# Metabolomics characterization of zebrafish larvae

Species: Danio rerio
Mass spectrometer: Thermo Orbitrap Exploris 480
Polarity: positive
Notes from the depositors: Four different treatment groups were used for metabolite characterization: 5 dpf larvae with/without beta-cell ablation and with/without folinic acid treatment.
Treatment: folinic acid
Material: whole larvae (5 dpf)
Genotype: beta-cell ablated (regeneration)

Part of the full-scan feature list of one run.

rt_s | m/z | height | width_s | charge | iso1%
244 | 874.536 | 1.7e5 | 12 | 1 | 51
244 | 233.149 | 1.5e5 | 14 | - | -
244 | 311.110 | 1.4e5 | 20 | - | -
244 | 97.731 | 1.3e5 | 3 | - | -
244 | 302.086 | 1.3e5 | 13 | - | -
246 | 145.097 | 2.4e5 | 8 | - | -
246 | 853.602 | 2.2e5 | 10 | - | -
246 | 83.060 | 1.4e5 | 5 | - | -
247 | 512.372 | 4.7e5 | 9 | 1 | 30
247 | 82.053 | 4.0e5 | 4 | - | -
248 | 101.071 | 3.6e5 | 5 | - | -
248 | 99.055 | 1.4e5 | 4 | - | -
248 | 140.082 | 1.2e5 | 4 | - | -
249 | 92.948 | 1.4e5 | 9 | - | -
249 | 111.055 | 8.1e5 | 14 | - | -
250 | 224.057 | 1.1e5 | 31 | - | -
250 | 737.531 | 8.5e4 | 19 | 1 | 54
251 | 470.370 | 7.5e5 | 33 | 1 | 24
251 | 475.326 | 5.2e5 | 20 | 1 | 38
251 | 498.402 | 2.9e5 | 20 | 1 | 33
251 | 358.113 | 2.7e5 | 25 | - | -
251 | 403.378 | 2.6e5 | 20 | 1 | 32
251 | 420.405 | 2.5e5 | 23 | 1 | 28
251 | 786.507 | 2.5e5 | 21 | 1 | 56
251 | 826.596 | 2.2e5 | 21 | - | -
251 | 784.549 | 2.2e5 | 21 | 1 | 53
251 | 194.097 | 1.9e5 | 20 | - | -
251 | 202.180 | 1.7e5 | 29 | - | -
251 | 318.181 | 1.7e5 | 25 | - | -
251 | 606.370 | 1.7e5 | 27 | - | -
251 | 628.383 | 1.4e5 | 29 | - | -
251 | 650.897 | 1.2e5 | 35 | - | -
251 | 265.155 | 1.2e5 | 18 | - | -
251 | 337.143 | 1.1e5 | 31 | - | -
251 | 584.859 | 1.0e5 | 14 | 2 | 49
251 | 97.843 | 9.0e4 | 7 | - | -
251 | 694.422 | 8.9e4 | 52 | 2 | 76
252 | 261.127 | 7.8e5 | 50 | - | -
252 | 752.522 | 7.2e5 | 21 | 1 | 45
252 | 268.104 | 2.3e5 | 23 | - | -
252 | 511.396 | 1.4e5 | 19 | 1 | 45
252 | 243.134 | 1.4e5 | 14 | - | -
252 | 424.145 | 1.3e5 | 15 | - | -
252 | 364.100 | 1.2e5 | 21 | - | -
252 | 435.814 | 9.8e4 | 5 | 2 | 55
252 | 716.435 | 8.4e4 | 10 | 2 | 72
254 | 702.214 | 4.9e5 | 20 | 1 | 71
254 | 866.570 | 4.0e5 | 20 | - | -
254 | 584.357 | 1.7e5 | 31 | - | -
254 | 566.499 | 1.5e5 | 20 | - | -
254 | 672.409 | 1.2e5 | 25 | 2 | 63
254 | 606.871 | 1.0e5 | 30 | - | -
254 | 93.059 | 1.0e5 | 8 | - | -
254 | 97.729 | 9.4e4 | 19 | - | -
254 | 92.062 | 8.5e4 | 10 | - | -
254 | 407.118 | 2.1e5 | 20 | - | -
254 | 858.505 | 1.2e5 | 18 | 1 | 69
254 | 484.386 | 1.0e5 | 16 | - | -
255 | 82.053 | 3.5e5 | 6 | - | -
258 | 89.396 | 1.8e5 | 14 | - | -
260 | 97.618 | 2.2e5 | 18 | - | -
260 | 540.331 | 1.6e5 | 12 | - | -
260 | 705.213 | 1.1e5 | 18 | - | -
260 | 89.507 | 9.0e4 | 13 | - | -
260 | 675.544 | 5.3e5 | 25 | - | -
260 | 97.731 | 5.2e5 | 24 | - | -
260 | 92.948 | 3.0e5 | 16 | - | -
260 | 867.574 | 2.1e5 | 18 | - | -
260 | 93.059 | 1.7e5 | 7 | - | -
260 | 97.843 | 1.3e5 | 10 | - | -
261 | 82.053 | 3.6e5 | 10 | - | -
262 | 258.060 | 3.6e5 | 26 | - | -
264 | 763.547 | 3.6e5 | 28 | - | -
264 | 879.461 | 1.2e5 | 23 | - | -
264 | 94.953 | 1.1e5 | 5 | - | -
264 | 74.025 | 1.0e5 | 7 | - | -
264 | 690.512 | 9.8e4 | 10 | - | -
264 | 203.085 | 9.2e4 | 4 | - | -
264 | 86.729 | 8.6e4 | 12 | - | -
265 | 676.547 | 2.2e5 | 25 | - | -
265 | 751.545 | 1.3e5 | 11 | - | -
265 | 868.579 | 9.0e4 | 8 | - | -
265 | 118.061 | 1.4e5 | 12 | - | -
265 | 296.127 | 1.1e5 | 4 | - | -
266 | 238.083 | 5.0e5 | 24 | - | -
266 | 236.094 | 4.6e5 | 28 | - | -
266 | 236.065 | 4.0e5 | 18 | - | -
266 | 278.108 | 2.0e5 | 28 | - | -
266 | 236.098 | 1.6e5 | 12 | - | -
267 | 236.090 | 4.5e5 | 27 | - | -
267 | 82.052 | 3.2e5 | 4 | - | -
267 | 236.102 | 1.1e5 | 5 | - | -
267 | 824.523 | 8.5e4 | 26 | - | -
269 | 89.396 | 2.8e5 | 9 | - | -
269 | 254.088 | 6.4e5 | 29 | - | -
269 | 613.173 | 4.1e5 | 26 | - | -
269 | 92.948 | 2.5e5 | 10 | - | -
269 | 768.552 | 2.4e5 | 27 | - | -
269 | 334.055 | 2.4e5 | 18 | - | -
269 | 278.068 | 1.9e5 | 24 | - | -
